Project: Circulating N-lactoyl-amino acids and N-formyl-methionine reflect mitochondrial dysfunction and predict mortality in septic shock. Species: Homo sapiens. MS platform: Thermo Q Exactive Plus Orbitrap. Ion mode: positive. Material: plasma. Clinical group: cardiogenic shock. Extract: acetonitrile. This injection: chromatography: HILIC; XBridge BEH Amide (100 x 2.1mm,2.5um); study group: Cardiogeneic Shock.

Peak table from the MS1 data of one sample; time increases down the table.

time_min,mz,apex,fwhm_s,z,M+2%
14.74,240.884,1.9e4,34,-,-
14.74,401.887,1.4e4,54,-,-
14.74,361.985,1.4e4,46,-,-
14.74,332.113,1.3e4,43,-,-
14.74,246.079,1.3e4,55,-,-
14.74,353.173,1.2e4,16,-,-
14.74,186.149,1.1e4,13,-,-
14.76,247.100,1.8e4,60,-,-
14.76,120.066,1.7e4,57,-,-
14.76,225.196,1.3e4,17,-,-
14.76,105.074,1.2e4,35,-,-
14.76,273.078,1.2e4,47,-,-
14.76,319.082,1.2e4,30,-,-
14.78,305.045,2.0e4,154,-,-
14.78,337.049,1.9e4,35,-,-
14.78,197.165,1.7e4,27,-,-
14.78,336.153,1.7e4,59,-,-
14.78,267.089,1.3e4,8,-,-
14.78,154.123,1.1e4,20,-,-
14.80,288.191,1.9e4,38,-,-
14.80,364.321,1.9e4,5,-,-
14.80,211.180,1.8e4,26,-,-
14.80,420.952,1.6e4,35,-,-
14.80,136.051,1.1e4,21,-,-
14.80,123.081,9.5e3,9,-,-
14.82,479.216,1.6e4,47,-,-
14.82,416.861,1.5e4,51,-,-
14.82,283.952,1.5e4,42,-,-
14.82,171.113,1.4e4,55,-,-
14.82,363.164,1.3e4,39,-,-
14.82,168.138,1.3e4,13,-,-
14.82,244.118,1.2e4,42,-,-
14.82,309.148,1.1e4,8,-,-
14.85,222.074,2.1e4,80,-,-
14.85,359.989,1.9e4,60,-,-
14.85,355.011,1.9e4,42,-,-
14.85,187.108,1.8e4,275,-,-
14.85,403.150,1.8e4,40,-,-
14.85,256.118,1.6e4,60,-,-
14.85,147.931,1.5e4,31,-,-
14.85,301.986,1.3e4,48,-,-
14.85,438.963,1.3e4,41,-,-
14.85,331.082,1.3e4,14,-,-
14.85,111.044,1.2e4,17,-,-
14.85,203.073,1.2e4,9,-,-
14.85,99.080,1.0e4,21,-,-
14.87,144.138,2.1e4,16,-,-
14.87,350.111,1.9e4,56,-,-
14.87,148.112,1.7e4,10,-,-
14.87,111.075,1.4e4,33,-,-
14.87,394.152,1.3e4,37,-,-
14.87,87.044,1.2e4,12,-,-
14.87,442.934,1.2e4,9,-,-
14.87,331.060,1.2e4,9,-,-
14.87,222.112,1.2e4,37,-,-
14.87,319.061,1.0e4,14,-,-
14.89,346.072,1.6e4,43,-,-
14.91,157.170,1.6e4,5,-,-
14.91,270.145,1.5e4,43,-,-
14.91,314.171,1.4e4,38,-,-
14.91,134.045,1.4e4,40,-,-
14.91,542.937,1.4e4,33,-,-
14.91,263.100,1.4e4,23,-,-
14.91,393.957,1.4e4,25,-,-
14.91,595.881,1.3e4,37,-,-
14.91,150.027,1.2e4,33,-,-
14.91,214.107,1.2e4,48,-,-
14.91,130.123,1.1e4,21,-,-
14.93,249.079,2.0e4,56,-,-
14.93,263.094,1.9e4,86,-,-
14.93,141.102,1.8e4,76,-,-
14.93,93.065,1.7e4,60,-,-
14.93,77.070,1.4e4,41,-,-
14.95,500.890,1.6e4,37,-,-
14.95,98.096,1.4e4,60,-,-
14.95,106.050,1.3e4,28,-,-
14.95,138.128,1.3e4,26,-,-
14.98,164.082,1.2e4,29,-,-
15.02,134.073,1.9e4,44,-,-
15.02,163.123,1.9e4,33,-,-
15.02,145.134,1.3e4,31,-,-
15.02,91.050,1.1e4,13,-,-
15.02,84.056,9.4e3,10,-,-
15.02,173.128,9.2e3,26,-,-
15.04,321.913,2.0e4,65,-,-
15.04,76.059,1.5e4,55,-,-
15.04,304.061,1.5e4,56,-,-
15.04,134.096,1.5e4,16,-,-
15.04,225.207,1.4e4,47,-,-
15.04,320.873,1.3e4,34,-,-
15.04,194.078,1.3e4,33,-,-
15.04,157.061,1.2e4,43,-,-
15.04,153.102,1.2e4,39,-,-
15.04,108.081,1.0e4,14,-,-
15.06,148.060,2.0e4,46,-,-
15.06,156.991,2.0e4,27,-,-
15.06,112.059,1.2e4,50,-,-
15.06,160.116,9.8e3,25,-,-
15.08,504.861,1.7e4,55,-,-
15.08,151.123,1.5e4,16,-,-
15.08,115.069,1.2e4,17,-,-
15.08,148.097,9.9e3,13,-,-
15.08,169.097,9.6e3,24,-,-
15.11,142.939,1.0e4,22,-,-
15.11,578.867,8.6e3,14,-,-
15.13,126.128,1.9e4,8,-,-
15.13,106.065,1.5e4,41,-,-
15.13,331.061,1.2e4,9,-,-
15.13,188.128,1.1e4,25,-,-
15.13,146.060,1.0e4,20,-,-
15.13,234.134,9.1e3,24,-,-
15.13,168.102,7.9e3,11,-,-
15.15,170.117,1.2e4,24,-,-
15.15,96.081,1.1e4,14,-,-
15.15,216.123,1.1e4,7,-,-
15.15,87.044,9.7e3,12,-,-
15.15,127.061,9.5e3,10,-,-
15.15,139.017,9.2e3,20,-,-
15.15,272.095,9.1e3,16,-,-
15.17,397.916,9.6e3,5,-,-
15.17,103.955,9.0e3,21,-,-
15.19,172.152,2.1e4,231,-,-
15.19,495.934,1.4e4,37,-,-
15.19,198.185,1.1e4,41,-,-
15.19,183.101,1.1e4,14,-,-
15.19,506.216,1.1e4,42,-,-
15.22,464.959,1.9e4,46,-,-
15.22,514.944,1.8e4,37,-,-
15.22,207.017,1.4e4,26,-,-
15.22,398.851,1.3e4,39,-,-
15.22,123.941,1.2e4,18,-,-
15.22,155.107,9.7e3,28,-,-
15.22,352.142,9.2e3,16,-,-
15.22,223.063,8.4e3,13,-,-
15.24,145.985,1.4e4,37,-,-
15.24,116.143,1.4e4,33,-,-
15.24,171.101,1.3e4,34,-,-
15.24,362.949,1.2e4,25,-,-
15.24,101.079,1.0e4,30,-,-
15.26,179.064,1.7e4,72,-,-
15.26,279.093,1.3e4,38,-,-
15.26,186.185,1.3e4,29,-,-
15.26,152.948,1.1e4,24,-,-
15.26,534.874,1.1e4,20,-,-
15.28,364.957,1.7e4,61,-,-
15.28,628.194,1.3e4,25,-,-
15.28,426.884,1.1e4,26,-,-
15.28,349.017,1.1e4,25,-,-
15.28,175.090,1.0e4,22,-,-
15.28,460.004,9.6e3,28,-,-
15.28,99.080,9.0e3,13,-,-
15.28,137.025,8.4e3,11,-,-
15.28,331.002,8.3e3,16,-,-
15.30,554.175,1.3e4,28,-,-
15.30,216.123,1.3e4,11,-,-
15.30,269.211,1.1e4,14,-,-
15.30,244.137,9.1e3,18,-,-
15.30,703.213,7.2e3,9,-,-
15.33,193.002,2.0e4,20,-,-
15.33,104.107,1.6e4,35,-,-
15.33,331.061,7.1e3,7,-,-
15.35,91.029,1.7e4,33,-,-
15.35,214.984,1.3e4,26,-,-
15.35,258.243,1.2e4,24,-,-
15.35,371.101,1.2e4,28,-,-
15.35,447.346,9.3e3,17,-,-
15.37,463.963,1.0e4,14,-,-
15.41,96.922,2.1e4,55,-,-
15.41,126.074,1.7e4,34,-,-
15.41,256.263,1.0e4,8,-,-
15.41,140.959,1.0e4,12,-,-
15.41,345.950,9.0e3,7,-,-
15.41,231.143,8.6e3,7,-,-
15.41,163.075,8.3e3,15,-,-
15.41,240.884,7.4e3,8,-,-
